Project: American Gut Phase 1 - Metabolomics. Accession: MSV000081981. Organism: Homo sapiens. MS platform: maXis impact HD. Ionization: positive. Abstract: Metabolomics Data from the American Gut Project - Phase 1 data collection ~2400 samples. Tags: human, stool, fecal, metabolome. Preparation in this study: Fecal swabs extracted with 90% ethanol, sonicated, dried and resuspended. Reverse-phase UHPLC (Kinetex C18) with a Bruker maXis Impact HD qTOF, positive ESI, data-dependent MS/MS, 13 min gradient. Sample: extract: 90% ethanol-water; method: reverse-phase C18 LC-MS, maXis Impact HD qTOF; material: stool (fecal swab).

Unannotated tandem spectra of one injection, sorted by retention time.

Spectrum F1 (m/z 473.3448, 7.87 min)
strong (>30%): 311.2953
medium (5-30%): 471.3331 340.2169 324.3364 312.3008 231.1747 221.1409 177.1128 175.1295 164.1044 156.1028 133.0850 117.0926 115.1128 95.0841 89.0614
weak (<5%): 291.2177 234.1827 199.1315 155.0968 141.1650 111.1236

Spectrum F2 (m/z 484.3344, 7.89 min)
strong (>30%): 311.2943
medium (5-30%): 481.2661 377.2173 312.2975 267.2694 177.1132 174.1542 115.1111 81.0326
weak (<5%): 385.2516 365.3417 339.2256 321.2350 311.3535 252.1910 250.1656 231.1944 219.1281 173.1593 165.1522 144.0779 95.0826

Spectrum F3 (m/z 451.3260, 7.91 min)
strong (>30%): 311.2943 89.0580
medium (5-30%): 449.3535 419.1155 333.2734 327.2008 312.2957 268.2708 268.1997 263.1500 210.1172 183.1761 177.1154 133.0856 98.9861
weak (<5%): 405.3387 283.1598 184.1232 183.2147 125.1303 95.0854 90.0622

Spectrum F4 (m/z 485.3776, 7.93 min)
strong (>30%): 485.3788
medium (5-30%): 483.3217 311.2898 117.0921 89.0580 81.0282
weak (<5%): 405.4061 378.3333 363.1489 324.1516 311.2130 289.2250 235.0365 199.0910 193.1474 176.1538 175.1342 166.0927 131.0851 123.0821 115.1128 101.0944

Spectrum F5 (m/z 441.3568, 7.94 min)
strong (>30%): 441.3547
medium (5-30%): 438.4993 311.3040 309.3262 267.2672 210.1194 177.1156 173.1074 138.1388 121.0705 81.0707
weak (<5%): 439.4764 419.2842 312.2888 311.1274 271.1532 187.0804 159.1004 155.0897 109.0989 89.0588 85.1003

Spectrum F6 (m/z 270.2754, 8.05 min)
strong (>30%): 253.1431 252.2653 252.2113 99.1150

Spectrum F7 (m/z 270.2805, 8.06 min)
strong (>30%): 270.2822
medium (5-30%): 268.2100 97.0998 93.0701 85.0996

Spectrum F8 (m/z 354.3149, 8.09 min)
strong (>30%): 331.3022 313.2932
medium (5-30%): 349.3177 337.2523 332.3078 321.6973 310.3281 295.2899 225.2013 207.0300 181.0681 161.1379 149.1014 147.1251 143.0928 135.0894 125.0979 114.0811 113.0796 109.0978 101.0393 75.0244

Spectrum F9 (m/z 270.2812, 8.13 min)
strong (>30%): 270.2798
medium (5-30%): 267.7262 139.0757 127.1488 85.1040
weak (<5%): 268.1091 254.2609 97.1000

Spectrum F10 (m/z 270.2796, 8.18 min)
strong (>30%): 270.2812
medium (5-30%): 260.9406
weak (<5%): 84.0779

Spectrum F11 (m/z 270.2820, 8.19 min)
strong (>30%): 270.2798
medium (5-30%): 253.1994 248.0293
weak (<5%): 251.1950 246.2840 242.8331 133.1000 85.0997 85.0848 84.0777

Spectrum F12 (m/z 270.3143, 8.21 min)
strong (>30%): 270.3155
medium (5-30%): 121.1021 83.0868
weak (<5%): 127.1465

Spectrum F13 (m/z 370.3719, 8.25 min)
strong (>30%): 352.3594
medium (5-30%): 368.3596 356.0742 353.3550 353.2834 352.2997 351.9964 345.8277 311.2954 294.3172 285.0121 226.2182 195.1380 137.1310 123.1157 82.0634
weak (<5%): 368.4165 299.0671 75.0262

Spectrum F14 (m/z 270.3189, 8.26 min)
strong (>30%): 230.1716 211.0564 191.1031 163.1151 152.0995 151.1559 151.1190 85.0984 81.0602

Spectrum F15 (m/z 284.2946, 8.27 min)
strong (>30%): 284.2977
medium (5-30%): 268.9953 265.2549 249.9107 244.2933 244.1131 241.1571 224.1392 221.8911 207.1654 170.1405 127.1503 117.0896
weak (<5%): 267.2596 247.2463

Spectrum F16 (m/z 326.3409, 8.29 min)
strong (>30%): 326.3453
medium (5-30%): 324.3461 308.3398 284.2949 283.1742 247.2398 196.1673 185.1226 180.1169 98.9900 84.0889
weak (<5%): 225.1882

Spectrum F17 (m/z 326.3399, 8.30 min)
strong (>30%): 326.3428
medium (5-30%): 324.3232 284.2929 269.2229 209.1548 149.1366 133.0866 95.0142 81.0712
weak (<5%): 310.3012 116.1073

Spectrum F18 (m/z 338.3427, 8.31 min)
strong (>30%): 338.3442
medium (5-30%): 321.3156 303.2979 298.3168 282.2892 273.1394 269.2639 262.2670 255.2861 244.2540 157.0998 153.1320 143.1322 142.1237 126.1349 124.1167 123.1217 121.1043 109.0982 108.0927 100.0768 83.0844

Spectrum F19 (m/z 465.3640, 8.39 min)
strong (>30%): 463.3690 463.2939 420.2247 341.2844 339.2670 313.3129 300.0740 299.0816 286.1908 277.1987 257.2528 232.0577 223.0709 216.8775 216.1844 208.0703 201.1655 195.0582 107.0832 98.9840 89.0593 85.1018

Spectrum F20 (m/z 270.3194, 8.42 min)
strong (>30%): 270.3183
medium (5-30%): 228.1214 189.1245 156.0075 137.1322 85.1035

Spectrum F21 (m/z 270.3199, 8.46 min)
strong (>30%): 270.3183
medium (5-30%): 227.1527 83.0861

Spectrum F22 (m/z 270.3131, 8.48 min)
strong (>30%): 270.3159
medium (5-30%): 197.1330 172.0860 171.0759
weak (<5%): 251.2392

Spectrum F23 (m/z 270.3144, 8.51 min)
strong (>30%): 270.3165
medium (5-30%): 198.1846 125.0946 109.1077 99.0726 85.0997

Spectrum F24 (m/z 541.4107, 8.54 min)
strong (>30%): 541.4101
medium (5-30%): 538.8712 538.5300 538.3908 522.3192 372.1013 327.3527 300.3103 297.7338 282.2934 266.1943 208.1010 203.1310 199.1404 197.2216 174.1252 142.0280 138.0988 133.0867 100.0726 87.0425 81.0299

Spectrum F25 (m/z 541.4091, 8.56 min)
strong (>30%): 541.4027
medium (5-30%): 538.5370 538.3804 500.5141 432.9401 373.1057 291.1809 283.2864 282.2780 281.2978 215.1369 175.1408 175.1206 162.1439 136.9967 117.0893 108.0824
weak (<5%): 539.3983 538.8921 478.3166 256.2675 139.1035

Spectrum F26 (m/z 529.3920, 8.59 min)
strong (>30%): 175.1360 117.0915
medium (5-30%): 527.3859 487.3439 407.3004 341.2653 291.2121 262.1389 259.2573 233.1742 229.0147 204.1600 197.2003 193.0942 177.1516 157.1252 152.0079 135.1207 118.1030 115.0745 107.0840 75.0418

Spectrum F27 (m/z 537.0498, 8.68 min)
strong (>30%): 282.2809 186.1251 175.1324 117.0918
medium (5-30%): 356.0626 341.3299 339.3236 299.3095 291.2149 285.0021 284.0494 281.2936 234.1778 233.1734 223.0607 215.1463 166.1240 146.1125 137.1153 101.1012 89.0674 81.0318

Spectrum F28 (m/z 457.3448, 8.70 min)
strong (>30%): 455.2961 439.3405 423.8260 415.2138 414.4445 412.3554 403.2345 367.3256 340.2754 311.1553 289.1561 255.2161 239.1126 189.1011 188.0452 175.0144 171.0174 156.1364 145.1060 117.0931 106.0465 85.0951

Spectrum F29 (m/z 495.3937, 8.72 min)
strong (>30%): 98.9843
medium (5-30%): 435.3610 267.1710 116.9937
weak (<5%): 493.5587 493.3903 492.5387 479.0466 457.3413 436.3674 290.1522 280.8226 270.3089 268.1616 238.2541 177.1111 161.1230 148.1228 142.1273 117.0894 100.9894 81.0692

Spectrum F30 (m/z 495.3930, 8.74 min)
strong (>30%): 98.9837
medium (5-30%): 457.3403 436.3607 435.3596 268.1752 267.1795 267.1585 169.0503
weak (<5%): 476.4795 453.3145 433.3679 396.8157 285.1920 157.1249 136.0863 123.0506 121.1008 116.9959 100.9864 99.1172 95.0835 85.1048
